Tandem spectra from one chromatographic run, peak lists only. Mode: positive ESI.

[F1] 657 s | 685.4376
picco 105.0695: 64, picco 119.0872: 58, picco 121.0964: 42, picco 142.0775: 30, picco 149.1375: 45, picco 151.1101: 29, picco 155.9936: 29, picco 158.9654: 57, picco 159.1096: 30, picco 175.0322: 29, picco 175.1373: 29, picco 189.1616: 56, picco 195.1060: 27, picco 201.1696: 29, picco 215.1796: 100, picco 217.1745: 28, picco 226.9495: 29, picco 229.1962: 42, picco 243.2119: 48, picco 247.2346: 38, picco 316.1926: 31, picco 317.1676: 98, picco 317.2086: 70, picco 319.1294: 31, picco 319.2086: 33, picco 321.2382: 41, picco 369.3549: 97, picco 369.8057: 31

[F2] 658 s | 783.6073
picco 147.1163: 5, picco 175.1452: 3, picco 184.0767: 4, picco 226.9525: 4, picco 369.2400: 25, picco 369.3481: 10, picco 384.2429: 6, picco 385.2295: 4, picco 386.2271: 6, picco 387.2510: 16, picco 389.2629: 10, picco 390.2540: 4, picco 391.2456: 7, picco 401.2702: 11, picco 402.2550: 4, picco 403.2513: 3, picco 405.2601: 16, picco 406.2682: 5, picco 416.2172: 5, picco 416.2787: 11, picco 417.2699: 7, picco 418.2657: 5, picco 418.2997: 3, picco 419.2742: 100, picco 420.2358: 4, picco 420.2782: 7, picco 769.6246: 3, picco 783.6096: 13

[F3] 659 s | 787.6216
picco 158.9672: 1, picco 226.9532: 4, picco 369.1747: 2, picco 369.2385: 20, picco 369.3459: 1, picco 370.2437: 6, picco 385.2371: 2, picco 386.2340: 2, picco 387.1929: 2, picco 387.2480: 13, picco 388.2542: 4, picco 391.2347: 5, picco 392.2428: 1, picco 401.2655: 7, picco 402.2641: 2, picco 403.2536: 3, picco 405.2612: 4, picco 406.2346: 1, picco 417.2514: 2, picco 418.2686: 2, picco 419.2757: 73, picco 420.2768: 18, picco 421.2741: 4, picco 769.6038: 2, picco 784.6291: 2, picco 785.5036: 2, picco 785.6080: 12, picco 787.6195: 100

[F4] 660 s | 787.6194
picco 161.1333: 2, picco 226.9497: 2, picco 319.1843: 1, picco 369.2380: 15, picco 369.3527: 1, picco 370.2415: 5, picco 385.2343: 1, picco 386.2480: 1, picco 387.2474: 11, picco 388.2575: 2, picco 391.2363: 4, picco 401.2675: 8, picco 402.2670: 3, picco 403.2535: 1, picco 405.2594: 4, picco 406.2578: 2, picco 417.2543: 2, picco 418.2582: 2, picco 419.2747: 70, picco 420.2732: 17, picco 421.2724: 2, picco 686.5166: 1, picco 769.6137: 3, picco 770.6126: 1, picco 784.6113: 2, picco 785.3965: 1, picco 785.5944: 12, picco 787.6167: 100

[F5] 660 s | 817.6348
picco 158.9663: 5, picco 223.1312: 8, picco 226.9512: 12, picco 270.9763: 12, picco 345.2089: 6, picco 346.1992: 6, picco 347.2566: 6, picco 369.3567: 8, picco 417.2680: 9, picco 418.2637: 7, picco 419.2480: 6, picco 435.2573: 7, picco 446.1920: 6, picco 446.2864: 55, picco 447.2825: 20, picco 448.3001: 39, picco 449.2296: 11, picco 449.2668: 20, picco 449.2970: 23, picco 450.3022: 11, picco 451.2668: 9, picco 731.5754: 6, picco 745.5685: 6, picco 786.5728: 6, picco 814.4932: 6, picco 814.6321: 70, picco 815.6312: 67, picco 817.6312: 100

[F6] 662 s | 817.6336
picco 161.1309: 8, picco 176.0703: 9, picco 200.9425: 6, picco 204.0919: 8, picco 209.1122: 13, picco 226.9452: 14, picco 270.9846: 17, picco 335.1833: 6, picco 414.2530: 6, picco 415.2578: 7, picco 417.2048: 6, picco 417.2587: 12, picco 419.2792: 10, picco 446.1738: 7, picco 446.2852: 66, picco 447.2455: 10, picco 447.2855: 34, picco 448.2904: 44, picco 449.2948: 38, picco 450.2881: 12, picco 451.2393: 10, picco 746.5349: 6, picco 813.6069: 6, picco 814.6259: 47, picco 815.5519: 14, picco 815.6243: 65, picco 815.7548: 7, picco 817.6406: 100

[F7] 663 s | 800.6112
picco 223.1295: 8, picco 226.9470: 28, picco 330.1937: 7, picco 335.1838: 7, picco 343.2122: 9, picco 369.3492: 8, picco 387.2365: 7, picco 401.2704: 8, picco 417.2302: 8, picco 417.2610: 10, picco 418.2627: 7, picco 419.2715: 45, picco 420.2704: 18, picco 421.2636: 7, picco 430.2500: 8, picco 432.2723: 54, picco 433.2714: 19, picco 434.2799: 12, picco 435.2714: 53, picco 436.2535: 11, picco 703.5228: 9, picco 729.5377: 11, picco 729.5858: 14, picco 730.5344: 8, picco 730.5860: 22, picco 797.5947: 11, picco 798.5952: 22, picco 800.6114: 100

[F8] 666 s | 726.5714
picco 147.1122: 6, picco 161.1254: 5, picco 200.9546: 6, picco 216.9195: 5, picco 297.2466: 5, picco 343.1317: 4, picco 343.2194: 89, picco 344.2289: 4, picco 358.1280: 4, picco 358.2295: 100, picco 359.1902: 6, picco 359.2336: 18, picco 360.1924: 4, picco 360.2187: 9, picco 361.2067: 19, picco 361.2333: 21, picco 362.2359: 9, picco 369.3531: 5, picco 685.3179: 4, picco 685.4374: 26, picco 686.3477: 4, picco 686.4229: 7, picco 687.4502: 6, picco 709.5043: 5, picco 709.5585: 9, picco 711.5630: 8, picco 712.5309: 4, picco 712.5802: 5

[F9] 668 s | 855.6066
picco 158.9663: 7, picco 176.0528: 5, picco 215.1828: 5, picco 218.0861: 6, picco 226.9464: 20, picco 243.9367: 8, picco 306.9052: 5, picco 369.2386: 10, picco 369.3314: 8, picco 370.2439: 5, picco 387.2484: 6, picco 388.2420: 5, picco 401.2705: 8, picco 419.2721: 28, picco 420.2892: 5, picco 490.2296: 5, picco 756.6273: 5, picco 785.6431: 10, picco 786.6022: 5, picco 787.4339: 7, picco 787.6181: 100, picco 788.4887: 5, picco 788.6229: 63, picco 789.5599: 5, picco 789.6263: 23, picco 790.6499: 5, picco 852.5971: 6, picco 853.7641: 5

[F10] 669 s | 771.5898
picco 158.9642: 10, picco 226.9494: 74, picco 294.9280: 9, picco 341.2023: 22, picco 342.2086: 5, picco 359.2215: 4, picco 362.9216: 15, picco 371.2353: 10, picco 373.2349: 10, picco 374.2294: 3, picco 387.2488: 10, picco 389.2430: 10, picco 389.2693: 9, picco 390.2292: 3, picco 390.2664: 7, picco 391.2393: 12, picco 401.1853: 4, picco 401.2295: 6, picco 402.2560: 31, picco 403.2503: 17, picco 404.2450: 8, picco 405.2577: 49, picco 406.2637: 12, picco 430.9116: 6, picco 751.5984: 3, picco 769.5931: 10, picco 769.7062: 4, picco 771.5897: 100

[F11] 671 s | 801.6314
picco 158.9663: 6, picco 226.9499: 23, picco 237.1489: 6, picco 294.9340: 6, picco 343.2164: 5, picco 362.9298: 8, picco 369.2425: 9, picco 369.3597: 6, picco 387.2374: 5, picco 400.2599: 8, picco 403.2502: 9, picco 418.2637: 5, picco 419.2729: 100, picco 420.2720: 30, picco 421.2592: 7, picco 430.2495: 7, picco 432.2721: 36, picco 433.2655: 19, picco 434.2715: 7, picco 435.2711: 25, picco 698.5310: 5, picco 703.5123: 6, picco 730.5933: 9, picco 768.5970: 7, picco 798.5872: 5, picco 798.6252: 5, picco 799.6172: 49, picco 801.6241: 85

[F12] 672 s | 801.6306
picco 158.9644: 14, picco 221.1113: 8, picco 226.9522: 30, picco 330.2125: 7, picco 335.1809: 15, picco 362.9303: 9, picco 369.2173: 7, picco 387.2489: 9, picco 401.2436: 8, picco 403.2383: 5, picco 417.2567: 8, picco 418.2419: 6, picco 419.1895: 7, picco 419.2731: 100, picco 420.2784: 37, picco 431.2497: 5, picco 432.2708: 32, picco 433.2350: 7, picco 433.2833: 7, picco 434.2639: 10, picco 435.1897: 5, picco 435.2709: 35, picco 436.2724: 15, picco 702.5212: 5, picco 768.5794: 7, picco 798.6011: 11, picco 799.6038: 30, picco 801.6329: 83

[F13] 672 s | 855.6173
picco 147.1191: 9, picco 161.1330: 6, picco 176.0641: 7, picco 226.9514: 21, picco 294.9672: 5, picco 369.2171: 6, picco 369.3457: 12, picco 387.2460: 9, picco 405.2519: 5, picco 419.2785: 22, picco 420.2582: 8, picco 420.2859: 8, picco 430.8996: 6, picco 476.2933: 8, picco 490.3038: 6, picco 785.5842: 6, picco 785.6332: 9, picco 786.5599: 5, picco 786.6344: 5, picco 787.3844: 6, picco 787.5072: 9, picco 787.6183: 100, picco 788.4719: 5, picco 788.6233: 61, picco 789.5507: 5, picco 789.6412: 15, picco 790.6440: 6, picco 855.6179: 6

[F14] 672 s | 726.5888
picco 137.1322: 7, picco 163.1453: 5, picco 226.9534: 11, picco 229.1988: 5, picco 252.9746: 4, picco 259.2094: 3, picco 343.2223: 66, picco 344.2190: 6, picco 345.2052: 5, picco 358.1378: 6, picco 358.2323: 38, picco 359.2246: 22, picco 360.2289: 8, picco 360.3026: 4, picco 361.1961: 100, picco 362.2013: 19, picco 381.3211: 4, picco 381.3585: 8, picco 685.4307: 41, picco 686.2496: 4, picco 686.3285: 5, picco 686.3773: 6, picco 686.4257: 11, picco 709.5548: 5, picco 711.5757: 5, picco 712.5764: 5, picco 723.6266: 4, picco 724.6580: 4

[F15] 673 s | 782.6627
picco 133.0999: 7, picco 137.1307: 8, picco 149.1304: 8, picco 150.1334: 7, picco 175.1480: 10, picco 203.1753: 7, picco 215.1762: 11, picco 318.1712: 10, picco 319.1957: 14, picco 341.2007: 11, picco 367.3490: 7, picco 369.2452: 28, picco 369.3508: 33, picco 370.2264: 9, picco 370.3489: 13, picco 371.2638: 7, picco 385.2346: 9, picco 387.2512: 26, picco 389.2646: 65, picco 401.2606: 12, picco 402.2678: 8, picco 405.2598: 27, picco 416.2841: 21, picco 417.2411: 10, picco 417.2764: 14, picco 419.2774: 100, picco 684.5065: 10, picco 769.6169: 7

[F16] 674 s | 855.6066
picco 158.9651: 7, picco 161.1313: 9, picco 200.9361: 7, picco 208.1251: 6, picco 226.9543: 31, picco 357.1974: 6, picco 369.2131: 7, picco 369.2468: 13, picco 369.3477: 13, picco 379.9098: 11, picco 379.9409: 6, picco 387.2508: 15, picco 389.2546: 7, picco 419.2752: 18, picco 420.2461: 8, picco 420.2796: 12, picco 476.3001: 11, picco 490.2961: 6, picco 785.6088: 16, picco 786.5816: 8, picco 787.6199: 100, picco 788.4890: 7, picco 788.5205: 10, picco 788.6210: 71, picco 789.6174: 14, picco 789.6663: 6, picco 852.7737: 6, picco 853.6736: 6

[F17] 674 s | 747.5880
picco 134.9843: 8, picco 158.9653: 18, picco 161.1287: 13, picco 184.0741: 8, picco 189.1519: 10, picco 200.9480: 28, picco 202.9934: 8, picco 209.1090: 9, picco 226.9538: 30, picco 270.9730: 25, picco 336.9171: 8, picco 359.2178: 14, picco 365.2617: 10, picco 369.3294: 10, picco 369.3577: 10, picco 375.2204: 11, picco 376.2258: 11, picco 377.2247: 100, picco 378.2324: 31, picco 379.2271: 12, picco 379.2621: 9, picco 380.2784: 10, picco 381.2605: 11, picco 743.5657: 9, picco 744.5729: 13, picco 745.4692: 8, picco 745.5871: 57, picco 747.5794: 91

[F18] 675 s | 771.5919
picco 158.9630: 7, picco 226.9519: 32, picco 294.9370: 2, picco 335.1837: 2, picco 341.2074: 34, picco 342.2099: 9, picco 343.2195: 2, picco 362.9263: 7, picco 370.2323: 3, picco 371.2475: 3, picco 373.1756: 2, picco 373.2350: 21, picco 374.2412: 6, picco 387.2524: 3, picco 389.2454: 4, picco 390.2579: 2, picco 391.2485: 3, picco 392.2410: 2, picco 402.2619: 6, picco 403.2509: 8, picco 404.2567: 2, picco 405.2599: 53, picco 406.2605: 13, picco 430.9131: 2, picco 739.5698: 2, picco 740.5900: 2, picco 769.5963: 3, picco 771.5936: 100

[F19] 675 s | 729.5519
picco 135.1169: 5, picco 149.1323: 4, picco 161.1342: 5, picco 184.0732: 5, picco 257.2298: 5, picco 343.2237: 44, picco 344.2279: 12, picco 358.2320: 10, picco 359.2146: 7, picco 360.2130: 4, picco 361.0735: 4, picco 361.1965: 100, picco 362.2036: 26, picco 363.2036: 4, picco 363.2533: 4, picco 364.2834: 7, picco 367.3372: 4, picco 369.3449: 3, picco 685.4412: 12, picco 686.4288: 7, picco 687.4420: 4, picco 709.5663: 3, picco 711.5702: 6, picco 712.5434: 3, picco 726.5677: 7, picco 727.4772: 3, picco 727.5765: 17, picco 729.5540: 63

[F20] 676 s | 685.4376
picco 95.0800: 2, picco 121.1016: 2, picco 133.0928: 2, picco 147.1140: 5, picco 161.1366: 6, picco 166.1387: 3, picco 175.1496: 2, picco 179.1813: 2, picco 193.1946: 2, picco 200.9565: 2, picco 201.1619: 2, picco 203.1755: 4, picco 207.2235: 2, picco 214.1766: 2, picco 226.9369: 4, picco 243.1990: 2, picco 261.2370: 2, picco 294.9403: 2, picco 315.1964: 3, picco 317.1793: 3, picco 317.2110: 4, picco 318.2029: 100, picco 319.2007: 16, picco 320.2007: 3, picco 367.3198: 3, picco 369.3447: 9, picco 683.5479: 3, picco 685.4350: 31

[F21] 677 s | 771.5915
picco 158.9644: 3, picco 226.9521: 21, picco 294.9378: 2, picco 341.2084: 35, picco 342.2120: 6, picco 343.2136: 1, picco 362.9272: 5, picco 367.3318: 1, picco 370.2375: 7, picco 371.2466: 2, picco 373.2367: 18, picco 374.2370: 5, picco 375.2429: 1, picco 387.2484: 1, picco 389.2690: 4, picco 390.2732: 2, picco 391.2440: 2, picco 402.2628: 7, picco 403.2497: 5, picco 404.2538: 4, picco 405.1646: 2, picco 405.2617: 52, picco 406.2594: 9, picco 407.2685: 2, picco 430.9172: 2, picco 739.5691: 2, picco 769.5852: 3, picco 771.5917: 100

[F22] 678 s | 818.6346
picco 204.0999: 25, picco 226.9334: 20, picco 226.9586: 37, picco 237.1362: 17, picco 270.9782: 23, picco 345.2064: 28, picco 346.2043: 43, picco 369.3404: 22, picco 417.2593: 16, picco 418.2662: 45, picco 419.2529: 28, picco 419.2837: 33, picco 420.2717: 22, picco 446.2841: 57, picco 447.3021: 28, picco 448.2961: 43, picco 449.2836: 98, picco 450.2755: 42, picco 685.5634: 22, picco 686.5602: 25, picco 714.5474: 22, picco 786.5952: 18, picco 787.6033: 34, picco 814.6375: 34, picco 815.6447: 65, picco 816.5381: 24, picco 816.6454: 81, picco 818.6356: 100

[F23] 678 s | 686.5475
picco 131.0875: 1, picco 135.1200: 1, picco 147.1240: 1, picco 161.1354: 2, picco 226.9469: 3, picco 281.0067: 1, picco 315.1894: 1, picco 316.1913: 1, picco 318.2038: 100, picco 319.2075: 16, picco 320.2139: 2, picco 367.3383: 1, picco 369.3046: 1, picco 369.3543: 3, picco 370.3488: 1, picco 683.5010: 1, picco 683.5484: 1, picco 684.5557: 1, picco 686.5471: 32

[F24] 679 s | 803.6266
picco 158.9590: 6, picco 226.9526: 45, picco 237.1158: 4, picco 318.1815: 4, picco 335.1882: 6, picco 339.1751: 4, picco 362.9219: 4, picco 402.2170: 4, picco 403.2306: 8, picco 417.2496: 6, picco 419.2787: 100, picco 420.1965: 5, picco 420.2773: 20, picco 421.2787: 8, picco 432.2686: 14, picco 433.2893: 11, picco 434.2781: 6, picco 435.2692: 61, picco 436.2727: 13, picco 440.2704: 4, picco 799.4990: 4, picco 799.6296: 9, picco 800.5127: 4, picco 800.6085: 17, picco 800.7457: 4, picco 801.4459: 4, picco 801.6253: 48, picco 803.6169: 80

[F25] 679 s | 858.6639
picco 158.9598: 6, picco 218.0439: 5, picco 218.0849: 14, picco 226.8941: 5, picco 226.9446: 23, picco 244.9873: 6, picco 275.1484: 13, picco 276.1519: 9, picco 419.2438: 5, picco 419.2787: 18, picco 420.2865: 6, picco 487.2921: 5, picco 490.2111: 5, picco 490.3063: 48, picco 491.3175: 13, picco 492.2676: 6, picco 492.3074: 8, picco 727.5562: 5, picco 787.6216: 39, picco 788.6376: 33, picco 789.6401: 8, picco 854.7849: 10, picco 855.7271: 11, picco 855.8049: 8, picco 856.5556: 6, picco 856.6305: 22, picco 856.7669: 6, picco 858.6627: 100

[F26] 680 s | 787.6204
picco 226.9519: 7, picco 243.9398: 2, picco 318.1810: 3, picco 341.2083: 17, picco 342.2119: 4, picco 369.2332: 20, picco 370.2317: 4, picco 373.2299: 11, picco 374.2389: 3, picco 387.2462: 15, picco 388.2517: 4, picco 389.2614: 8, picco 391.2465: 3, picco 401.2622: 8, picco 405.2591: 25, picco 406.2596: 5, picco 407.2682: 3, picco 416.2764: 13, picco 417.2495: 5, picco 417.2812: 5, picco 419.2737: 51, picco 420.2759: 15, picco 421.2430: 2, picco 421.2836: 3, picco 769.6157: 2, picco 784.6188: 9, picco 785.6080: 66, picco 787.6195: 100

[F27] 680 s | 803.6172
picco 134.9976: 8, picco 226.9489: 45, picco 318.1781: 8, picco 335.1955: 6, picco 339.2022: 7, picco 362.9191: 10, picco 371.2234: 12, picco 391.2754: 7, picco 400.2614: 6, picco 401.2337: 9, picco 403.2469: 26, picco 417.2449: 8, picco 419.2678: 100, picco 420.2754: 30, picco 421.2800: 13, picco 432.2684: 18, picco 433.2702: 15, picco 434.2463: 6, picco 434.2813: 8, picco 434.3079: 8, picco 435.2704: 63, picco 436.2755: 25, picco 799.5847: 14, picco 799.6358: 11, picco 800.6176: 24, picco 801.5004: 11, picco 801.6410: 76, picco 803.6256: 99

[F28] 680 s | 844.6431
picco 200.9584: 7, picco 226.9490: 27, picco 238.1782: 6, picco 262.1473: 5, picco 294.9423: 5, picco 298.0205: 8, picco 369.3115: 5, picco 369.3516: 13, picco 413.2315: 5, picco 444.2620: 15, picco 462.2749: 5, picco 476.2191: 9, picco 476.2954: 58, picco 477.3050: 14, picco 478.3026: 9, picco 480.2818: 8, picco 676.9672: 6, picco 699.5440: 6, picco 772.5814: 12, picco 773.6102: 11, picco 812.5859: 7, picco 812.6205: 7, picco 840.7651: 6, picco 841.7493: 14, picco 842.5382: 7, picco 842.6370: 12, picco 842.7363: 6, picco 844.6475: 100

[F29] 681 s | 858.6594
picco 158.9494: 6, picco 218.0784: 13, picco 226.9501: 27, picco 243.9269: 6, picco 274.1206: 5, picco 275.1430: 6, picco 276.1555: 7, picco 369.2365: 9, picco 387.2461: 9, picco 419.2826: 17, picco 420.2768: 9, picco 444.2808: 5, picco 489.2638: 5, picco 490.3073: 38, picco 491.3223: 16, picco 524.0237: 5, picco 786.5983: 7, picco 787.4943: 5, picco 787.6290: 37, picco 788.6215: 33, picco 789.6145: 17, picco 855.6705: 10, picco 855.7511: 7, picco 855.7832: 10, picco 856.5338: 6, picco 856.6606: 12, picco 856.7834: 10, picco 858.6509: 100

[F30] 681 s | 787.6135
picco 226.9517: 4, picco 243.9413: 3, picco 341.2064: 26, picco 342.2088: 5, picco 369.2386: 16, picco 370.2413: 5, picco 373.2317: 12, picco 374.2309: 3, picco 387.2491: 24, picco 388.2547: 6, picco 389.2592: 11, picco 390.2471: 2, picco 391.2256: 2, picco 401.2596: 7, picco 402.2602: 2, picco 405.2577: 31, picco 406.2608: 9, picco 416.2732: 9, picco 417.2751: 8, picco 418.2816: 3, picco 419.2739: 52, picco 420.2759: 14, picco 421.2755: 3, picco 755.5846: 2, picco 784.6210: 10, picco 785.4163: 3, picco 785.6019: 79, picco 787.6162: 100

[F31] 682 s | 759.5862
picco 184.0742: 7, picco 216.9200: 4, picco 226.9496: 8, picco 318.1804: 7, picco 319.1832: 6, picco 327.1917: 4, picco 341.1902: 4, picco 341.2162: 5, picco 356.2245: 3, picco 357.1946: 4, picco 359.2165: 5, picco 360.2178: 3, picco 373.2333: 6, picco 375.2474: 5, picco 377.2320: 16, picco 378.2211: 3, picco 388.2456: 4, picco 389.2265: 71, picco 390.2289: 15, picco 391.2393: 86, picco 392.2492: 22, picco 393.2460: 7, picco 686.5024: 5, picco 687.5330: 6, picco 756.5920: 7, picco 757.4271: 4, picco 757.5695: 67, picco 759.5892: 100

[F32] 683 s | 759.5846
picco 149.1268: 3, picco 161.1316: 4, picco 216.9225: 3, picco 226.9532: 8, picco 237.1498: 4, picco 318.1862: 4, picco 319.1877: 4, picco 341.2052: 8, picco 359.2032: 4, picco 360.2194: 5, picco 369.3418: 6, picco 373.2278: 5, picco 377.2295: 16, picco 378.2201: 4, picco 389.2267: 87, picco 390.1698: 6, picco 390.2277: 30, picco 390.2667: 10, picco 391.2431: 100, picco 392.2429: 19, picco 393.2548: 4, picco 405.2415: 4, picco 686.5327: 3, picco 687.5188: 6, picco 756.5739: 5, picco 757.4424: 8, picco 757.5702: 85, picco 759.5860: 89

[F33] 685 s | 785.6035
picco 226.9526: 6, picco 341.2067: 23, picco 342.2052: 5, picco 369.1826: 2, picco 369.2378: 12, picco 369.3496: 2, picco 370.2356: 3, picco 372.2627: 2, picco 373.2281: 14, picco 374.2329: 2, picco 387.2455: 10, picco 388.2504: 5, picco 389.2641: 22, picco 390.2635: 5, picco 401.2610: 3, picco 405.2583: 36, picco 406.2603: 11, picco 416.1985: 2, picco 416.2674: 10, picco 417.2791: 5, picco 418.2654: 2, picco 419.2745: 34, picco 420.2786: 6, picco 421.2455: 2, picco 753.5717: 2, picco 755.5823: 3, picco 783.6025: 4, picco 785.6037: 100

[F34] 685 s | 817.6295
picco 226.9485: 6, picco 270.9724: 6, picco 345.1974: 13, picco 346.1909: 4, picco 369.3452: 5, picco 385.2340: 11, picco 386.2236: 4, picco 417.2344: 5, picco 417.2631: 7, picco 419.2683: 12, picco 420.2811: 6, picco 435.2675: 7, picco 446.2145: 4, picco 446.2862: 16, picco 447.2832: 5, picco 449.2146: 5, picco 449.2816: 31, picco 450.2906: 15, picco 451.2707: 4, picco 714.5407: 4, picco 769.6305: 4, picco 771.6439: 4, picco 782.6295: 4, picco 814.5375: 6, picco 814.6315: 11, picco 815.5413: 8, picco 815.6475: 26, picco 817.6287: 100

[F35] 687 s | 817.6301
picco 147.1174: 8, picco 158.9677: 6, picco 226.9539: 13, picco 270.9602: 6, picco 345.2005: 16, picco 346.1970: 7, picco 370.3543: 4, picco 385.2235: 12, picco 386.2466: 3, picco 417.2070: 5, picco 417.2582: 10, picco 418.2433: 5, picco 419.2730: 13, picco 420.2655: 5, picco 435.2792: 3, picco 446.2633: 4, picco 446.2954: 7, picco 447.2948: 6, picco 449.2886: 46, picco 450.2845: 19, picco 451.2698: 4, picco 770.5965: 4, picco 813.6277: 8, picco 814.6251: 8, picco 815.5371: 6, picco 815.6266: 25, picco 815.7930: 4, picco 817.6298: 100

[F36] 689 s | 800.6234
picco 158.9622: 70, picco 221.1139: 21, picco 226.9492: 100, picco 318.1889: 19, picco 335.1845: 27, picco 343.2172: 16, picco 369.2372: 30, picco 369.3532: 34, picco 370.1949: 16, picco 403.2451: 41, picco 419.2808: 86, picco 420.2792: 28, picco 430.2482: 22, picco 432.2808: 33, picco 433.2577: 22, picco 433.2925: 17, picco 434.2556: 23, picco 434.2921: 20, picco 435.1975: 15, picco 435.2462: 80, picco 435.2723: 99, picco 436.2384: 18, picco 436.2875: 21, picco 703.5126: 27, picco 730.5919: 18, picco 797.6299: 20, picco 798.5940: 38, picco 800.6143: 72

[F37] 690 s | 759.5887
picco 149.1407: 1, picco 177.0883: 6, picco 215.1827: 1, picco 223.1316: 1, picco 226.9424: 2, picco 237.1425: 10, picco 318.1512: 1, picco 318.1805: 2, picco 319.1826: 2, picco 327.1935: 2, picco 341.2112: 3, picco 357.1649: 1, picco 357.2055: 2, picco 359.2177: 4, picco 373.2351: 2, picco 377.2272: 5, picco 389.2267: 44, picco 390.2318: 10, picco 391.2437: 100, picco 392.2441: 19, picco 393.2581: 3, picco 605.4806: 3, picco 606.4567: 2, picco 606.5059: 2, picco 687.5213: 1, picco 756.5869: 3, picco 757.5719: 35, picco 759.5892: 80

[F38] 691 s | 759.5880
picco 161.1347: 1, picco 176.0755: 1, picco 177.0582: 2, picco 177.0864: 7, picco 223.1339: 2, picco 226.9537: 2, picco 237.1456: 10, picco 239.1657: 2, picco 318.1920: 1, picco 327.1882: 2, picco 341.1911: 2, picco 357.2075: 3, picco 359.2108: 3, picco 369.3490: 2, picco 373.2263: 2, picco 377.2307: 3, picco 388.2513: 1, picco 389.2285: 46, picco 390.2319: 10, picco 391.2431: 100, picco 392.2484: 22, picco 393.2452: 3, picco 394.2546: 1, picco 405.2661: 1, picco 605.4928: 5, picco 606.5033: 2, picco 757.5721: 40, picco 759.5881: 97

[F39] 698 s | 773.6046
picco 158.9658: 9, picco 226.8834: 3, picco 226.9509: 53, picco 227.9584: 3, picco 294.9408: 5, picco 341.2070: 12, picco 342.2132: 4, picco 362.9254: 7, picco 370.2335: 7, picco 371.2477: 2, picco 373.2083: 3, picco 373.2388: 4, picco 387.2176: 2, picco 391.2453: 12, picco 392.2475: 3, picco 402.2584: 6, picco 403.2331: 4, picco 404.2554: 3, picco 405.2599: 100, picco 406.2623: 24, picco 407.2663: 5, picco 430.9171: 2, picco 770.5116: 2, picco 770.5957: 8, picco 771.4069: 3, picco 771.4910: 6, picco 771.5862: 40, picco 773.6035: 69

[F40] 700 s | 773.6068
picco 158.9640: 3, picco 226.9509: 21, picco 294.9365: 1, picco 341.2081: 6, picco 342.2137: 1, picco 362.9198: 3, picco 370.2364: 1, picco 371.2420: 1, picco 373.2354: 3, picco 387.2476: 1, picco 391.2450: 6, picco 392.2483: 2, picco 402.2560: 2, picco 403.2545: 2, picco 405.1084: 1, picco 405.2598: 100, picco 406.2635: 23, picco 407.2634: 5, picco 430.9144: 2, picco 770.4590: 1, picco 770.5999: 2, picco 771.5943: 15, picco 773.6060: 59

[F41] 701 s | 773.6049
picco 158.9623: 2, picco 226.9525: 11, picco 341.2059: 3, picco 362.9270: 1, picco 373.2370: 1, picco 391.2442: 3, picco 402.2575: 1, picco 403.2550: 1, picco 405.1079: 1, picco 405.2585: 100, picco 406.1796: 2, picco 406.2622: 22, picco 407.2708: 5, picco 771.4741: 1, picco 771.5911: 10, picco 773.6041: 57

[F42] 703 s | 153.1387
picco 96.0799: 8, picco 111.0905: 7, picco 125.1066: 10, picco 137.1039: 5, picco 153.1355: 100

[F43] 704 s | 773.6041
picco 158.9639: 1, picco 226.9518: 5, picco 391.2456: 1, picco 405.2592: 100, picco 406.2634: 23, picco 407.2661: 4, picco 771.5918: 5, picco 773.6036: 70

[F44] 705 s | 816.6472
picco 158.9553: 6, picco 195.1045: 6, picco 200.9543: 11, picco 226.9539: 19, picco 237.1470: 6, picco 270.9760: 16, picco 316.1962: 6, picco 345.1701: 6, picco 369.3514: 8, picco 414.2557: 7, picco 417.2473: 10, picco 418.2777: 6, picco 419.2751: 21, picco 420.2739: 9, picco 435.2672: 7, picco 445.2644: 7, picco 446.2886: 40, picco 447.2695: 11, picco 447.2960: 14, picco 448.2475: 6, picco 448.3004: 81, picco 449.2941: 35, picco 451.2693: 6, picco 684.4906: 7, picco 786.5945: 6, picco 813.6107: 6, picco 814.6136: 34, picco 816.6498: 100

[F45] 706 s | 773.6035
picco 226.9496: 3, picco 405.2586: 100, picco 406.2613: 25, picco 407.2655: 4, picco 771.5903: 3, picco 773.6031: 70

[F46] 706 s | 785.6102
picco 226.9500: 21, picco 243.9427: 6, picco 318.1773: 4, picco 341.1985: 8, picco 369.1840: 5, picco 369.2357: 17, picco 369.3458: 9, picco 370.2368: 7, picco 373.2279: 7, picco 385.2318: 4, picco 387.2455: 9, picco 388.2587: 5, picco 389.2610: 8, picco 401.2606: 12, picco 402.2537: 5, picco 403.2248: 4, picco 405.2576: 61, picco 406.2165: 6, picco 406.2686: 18, picco 416.2701: 19, picco 417.2646: 23, picco 418.2907: 24, picco 419.2734: 37, picco 420.2713: 6, picco 433.3047: 11, picco 783.6044: 13, picco 783.7342: 8, picco 785.6055: 100

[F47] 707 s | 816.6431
picco 182.1527: 10, picco 184.0736: 7, picco 200.9447: 8, picco 226.9522: 25, picco 270.9772: 22, picco 316.1943: 10, picco 345.2047: 10, picco 347.2124: 7, picco 348.2094: 13, picco 369.3568: 7, picco 406.9330: 7, picco 414.2607: 25, picco 415.2688: 9, picco 419.2602: 16, picco 435.2745: 8, picco 444.2770: 7, picco 446.2828: 34, picco 447.2940: 17, picco 448.3019: 100, picco 449.2881: 45, picco 450.2896: 10, picco 685.4289: 7, picco 685.5132: 7, picco 786.5956: 14, picco 813.6490: 7, picco 814.4993: 7, picco 814.6329: 44, picco 816.6343: 95

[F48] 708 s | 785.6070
picco 184.0702: 4, picco 203.1334: 3, picco 226.9533: 17, picco 243.9294: 5, picco 318.1886: 3, picco 341.2037: 10, picco 369.2381: 23, picco 370.2433: 5, picco 371.2312: 4, picco 373.2301: 6, picco 384.2520: 6, picco 385.2571: 4, picco 387.2496: 11, picco 388.2520: 5, picco 389.2574: 9, picco 401.2599: 12, picco 402.2619: 3, picco 405.2610: 37, picco 406.2627: 10, picco 416.2723: 16, picco 417.2637: 19, picco 418.2923: 31, picco 419.2758: 29, picco 420.2778: 9, picco 433.2893: 14, picco 783.5492: 6, picco 783.6011: 9, picco 785.6052: 100

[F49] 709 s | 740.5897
picco 110.0838: 2, picco 129.9866: 4, picco 135.0039: 4, picco 137.0932: 3, picco 161.1314: 8, picco 226.9451: 6, picco 268.9293: 2, picco 331.1321: 2, picco 343.2237: 9, picco 358.2274: 2, picco 358.2502: 5, picco 359.2126: 17, picco 360.2212: 5, picco 361.2443: 5, picco 369.3459: 4, picco 372.0966: 3, picco 372.1801: 7, picco 372.2473: 100, picco 373.2439: 20, picco 374.2481: 5, picco 375.2242: 3, picco 375.2502: 5, picco 723.5972: 3, picco 740.5920: 43

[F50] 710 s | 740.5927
picco 135.0059: 2, picco 147.1185: 3, picco 200.9520: 4, picco 226.9494: 6, picco 229.1884: 2, picco 247.2410: 2, picco 336.9187: 3, picco 343.2238: 6, picco 357.2493: 3, picco 359.2181: 13, picco 360.2341: 2, picco 369.3433: 2, picco 371.2672: 2, picco 372.1330: 3, picco 372.2480: 100, picco 373.2523: 27, picco 374.2543: 5, picco 375.2404: 2, picco 389.2697: 2, picco 400.9972: 2, picco 430.9017: 2, picco 675.5807: 2, picco 712.4150: 2, picco 725.5616: 2, picco 725.6120: 2, picco 740.5906: 40

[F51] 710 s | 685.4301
picco 109.0933: 10, picco 123.1208: 6, picco 148.1198: 6, picco 158.9530: 11, picco 161.1124: 7, picco 177.1656: 7, picco 192.8206: 6, picco 201.0995: 5, picco 215.1775: 7, picco 226.9450: 9, picco 243.1971: 7, picco 257.2191: 7, picco 304.2008: 6, picco 315.1907: 7, picco 317.2026: 13, picco 318.1388: 10, picco 318.1997: 100, picco 319.1961: 19, picco 347.0695: 7, picco 354.9532: 6, picco 373.2097: 6, picco 666.6288: 6, picco 683.6196: 10, picco 685.4359: 100

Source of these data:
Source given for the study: animalia
Instrument: maXis
Preparation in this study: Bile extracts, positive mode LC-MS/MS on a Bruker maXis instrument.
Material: bile
Method: positive mode LC-MS/MS, maXis
Dataset: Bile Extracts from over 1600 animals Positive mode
